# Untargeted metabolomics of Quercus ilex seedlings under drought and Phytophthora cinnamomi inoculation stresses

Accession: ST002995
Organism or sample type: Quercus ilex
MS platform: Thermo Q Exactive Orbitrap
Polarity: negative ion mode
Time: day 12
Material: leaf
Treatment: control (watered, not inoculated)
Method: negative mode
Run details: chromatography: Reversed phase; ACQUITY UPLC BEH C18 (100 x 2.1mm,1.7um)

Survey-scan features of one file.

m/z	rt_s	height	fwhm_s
459.1869	416	8.8e5	7
515.1755	416	7.9e5	4
609.1246	416	7.8e5	4
473.1815	416	6.4e5	3
379.2697	416	5.9e5	4
595.2003	416	3.0e6	4
235.9258	416	1.9e6	49
495.2444	416	1.7e6	4
585.2543	416	1.5e6	3
563.1737	416	1.2e6	3
527.2124	416	1.2e6	4
563.2322	416	7.2e5	5
531.2426	416	6.6e5	6
194.9463	416	6.4e5	32
571.2386	416	6.3e5	8
595.2370	416	5.5e5	4
503.2497	416	5.1e5	3
541.2280	416	4.9e5	5
445.2440	417	4.8e6	3
585.2178	417	3.0e6	3
405.1762	417	2.3e6	3
489.1036	417	2.2e6	6
513.2312	417	1.3e6	4
529.1916	417	1.2e6	4
517.1319	417	1.0e6	3
549.1953	417	1.0e6	6
597.2547	417	6.7e5	5
463.2543	417	5.6e5	5
413.1813	417	5.1e5	6
451.2185	417	5.0e5	7
445.1687	418	4.3e6	5
523.2182	418	2.9e6	4
271.0610	418	2.9e6	4
653.2442	418	2.4e6	4
631.2024	418	2.0e6	5
505.1719	418	1.3e6	3
535.2750	418	1.1e6	4
440.3124	418	8.2e5	3
266.9187	418	6.5e5	10
699.2499	418	6.1e5	3
